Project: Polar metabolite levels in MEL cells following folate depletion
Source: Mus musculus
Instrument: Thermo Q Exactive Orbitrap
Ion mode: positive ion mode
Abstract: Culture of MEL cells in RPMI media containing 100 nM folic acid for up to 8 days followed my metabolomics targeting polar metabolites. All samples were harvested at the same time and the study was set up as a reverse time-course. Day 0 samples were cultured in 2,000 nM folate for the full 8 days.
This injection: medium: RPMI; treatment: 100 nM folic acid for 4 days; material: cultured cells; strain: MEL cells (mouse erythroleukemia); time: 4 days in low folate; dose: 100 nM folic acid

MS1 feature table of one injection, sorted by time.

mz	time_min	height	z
191.066	9.43	2.2e5	-
423.110	9.43	1.5e5	-
432.063	9.43	1.5e5	2
288.119	9.43	8.8e4	-
279.979	9.43	8.2e4	-
424.571	9.43	8.2e4	-
373.037	9.45	2.9e5	-
393.082	9.45	1.0e5	-
126.022	9.47	8.1e5	-
133.055	9.47	7.8e5	-
276.998	9.47	7.1e5	-
323.144	9.47	6.6e5	1
361.183	9.47	6.3e5	1
255.016	9.47	5.9e5	-
382.042	9.47	5.8e5	-
394.078	9.47	5.7e5	-
483.109	9.47	5.1e5	1
177.031	9.47	4.5e5	-
207.061	9.47	4.4e5	-
85.028	9.47	4.1e5	-
389.177	9.47	2.0e5	1
550.064	9.47	1.9e5	-
276.040	9.47	1.9e5	-
389.011	9.47	1.8e5	-
405.143	9.47	1.8e5	-
442.088	9.47	1.5e5	-
304.114	9.47	1.1e5	-
411.033	9.47	1.0e5	-
526.431	9.47	1.0e5	-
396.988	9.47	9.2e4	-
453.031	9.47	8.0e4	-
315.020	9.47	7.9e4	-
313.011	9.47	7.3e4	-
405.021	9.47	7.1e4	-
336.064	9.47	6.8e4	-
290.123	9.47	6.6e4	-
277.199	9.47	6.3e4	-
492.113	9.51	7.8e5	-
416.067	9.51	5.3e5	1
133.019	9.51	4.7e5	-
377.028	9.51	3.5e5	1
133.010	9.51	3.2e5	-
507.094	9.51	2.8e5	1
98.024	9.51	2.0e5	-
133.053	9.51	2.0e5	-
495.101	9.51	2.0e5	-
255.058	9.51	1.9e5	-
392.021	9.51	1.9e5	-
214.090	9.51	1.6e5	-
190.107	9.51	1.6e5	-
365.012	9.51	1.6e5	-
374.041	9.51	1.4e5	-
344.065	9.51	1.3e5	-
279.686	9.51	1.3e5	-
400.016	9.51	1.1e5	-
365.105	9.51	1.1e5	-
432.561	9.51	9.3e4	-
258.072	9.51	9.3e4	-
387.070	9.51	9.1e4	-
384.077	9.51	9.1e4	-
394.352	9.51	8.9e4	-
287.096	9.51	8.7e4	-
383.111	9.51	8.2e4	-
396.027	9.51	8.0e4	-
345.069	9.51	7.7e4	-
531.058	9.51	7.6e4	-
449.108	9.51	7.5e4	-
344.052	9.51	7.5e4	-
532.383	9.51	7.2e4	-
345.126	9.51	7.0e4	-
279.118	9.51	6.5e4	-
290.135	9.51	6.1e4	-
461.016	9.51	6.1e4	-
340.098	9.51	5.9e4	-
331.062	9.53	3.1e5	1
545.092	9.53	1.3e5	-
321.034	9.53	7.6e4	-
222.097	9.55	6.5e5	-
233.077	9.55	5.4e5	-
190.071	9.55	4.9e5	-
91.058	9.55	3.5e5	-
237.006	9.55	3.0e5	-
365.130	9.55	2.7e5	-
70.029	9.55	2.6e5	-
204.134	9.55	2.2e5	-
263.087	9.55	2.1e5	-
115.039	9.55	2.1e5	-
360.150	9.55	1.3e5	-
253.065	9.55	1.3e5	-
125.076	9.55	1.2e5	-
287.083	9.55	1.2e5	-
170.097	9.55	1.1e5	-
393.291	9.55	1.0e5	-
333.176	9.55	9.0e4	-
333.050	9.55	8.2e4	-
471.105	9.55	8.1e4	-
462.113	9.55	7.0e4	-
271.985	9.55	6.7e4	-
276.541	9.55	6.6e4	-
318.106	9.55	6.3e4	-
330.997	9.55	5.5e4	-
396.094	9.55	5.4e4	-
450.104	9.57	1.1e5	-
266.087	9.58	4.8e5	-
568.053	9.58	4.3e5	-
399.013	9.58	3.8e5	-
133.069	9.58	3.3e5	-
435.020	9.58	3.1e5	-
317.078	9.58	1.5e5	-
523.071	9.58	1.4e5	-
97.028	9.58	1.4e5	-
412.138	9.58	1.2e5	-
157.061	9.58	1.1e5	-
456.208	9.58	1.1e5	-
347.039	9.58	1.0e5	-
391.193	9.58	9.7e4	-
292.972	9.58	9.0e4	-
552.076	9.62	7.3e5	-
133.067	9.62	6.1e5	-
113.023	9.62	5.6e5	-
111.008	9.62	4.2e5	-
264.107	9.62	2.3e5	-
130.022	9.62	2.0e5	-
361.171	9.62	1.8e5	-
368.049	9.62	1.2e5	-
491.113	9.62	1.1e5	-
391.181	9.62	9.4e4	-
284.080	9.62	8.8e4	-
297.109	9.62	7.5e4	-
326.108	9.64	2.4e5	-
200.076	9.66	7.6e5	-
76.020	9.66	5.2e5	-
291.064	9.66	4.3e5	-
482.107	9.66	3.9e5	-
180.087	9.66	3.0e5	-
365.056	9.66	2.2e5	-
72.081	9.66	1.6e5	-
279.159	9.66	1.5e5	-
279.980	9.66	1.4e5	-
266.122	9.66	1.3e5	-
377.038	9.68	4.6e5	-
506.092	9.70	7.0e5	-
384.114	9.70	7.0e5	-
77.022	9.70	6.4e5	-
162.076	9.70	5.6e5	-
142.032	9.70	4.4e5	-
245.059	9.70	4.0e5	-
290.079	9.70	3.4e5	-
309.128	9.70	2.6e5	-
519.178	9.70	2.5e5	-
372.000	9.70	2.0e5	-
282.063	9.70	1.8e5	-
522.070	9.73	5.4e5	-
282.081	9.73	3.9e5	-
370.005	9.73	3.6e5	-
250.093	9.73	3.3e5	-
613.158	9.73	2.9e5	-
545.128	9.73	1.5e5	-
346.062	9.77	6.4e5	-
508.110	9.77	3.6e5	-
362.039	9.77	2.7e5	-
406.115	9.77	2.3e5	-
507.113	9.77	1.7e5	-
431.118	9.77	1.5e5	-
493.091	9.79	2.8e5	-
382.087	9.79	2.3e5	-
509.092	9.79	7.0e4	-
332.077	9.79	5.8e4	-
198.053	9.81	6.8e5	-
477.113	9.81	4.7e5	1
291.640	9.81	2.8e5	-
494.160	9.81	2.8e5	-
256.013	9.81	2.1e5	-
420.071	9.83	7.1e4	-
545.105	9.83	5.9e4	-
148.044	9.85	5.6e5	-
71.073	9.85	3.5e5	-
330.062	9.85	2.6e5	-
347.063	9.85	2.0e5	-
333.060	9.89	8.2e5	1
480.113	9.89	6.6e5	1
353.096	9.89	5.9e5	1
516.126	9.89	5.1e5	1
500.148	9.89	4.7e5	1
369.072	9.89	3.3e5	-
464.135	9.89	3.1e5	-
264.054	9.89	3.1e5	-
378.124	9.89	3.0e5	-
421.110	9.89	2.4e5	-
529.112	9.89	2.1e5	-
389.121	9.90	7.7e5	1
535.122	9.90	7.9e4	-
447.070	9.90	7.3e4	-
184.047	9.92	4.9e5	-
263.049	9.92	4.5e5	-
264.047	9.92	3.8e5	-
395.161	9.92	3.5e5	-
297.587	9.92	3.0e5	-
466.122	9.92	2.4e5	-
465.138	9.92	2.3e5	-
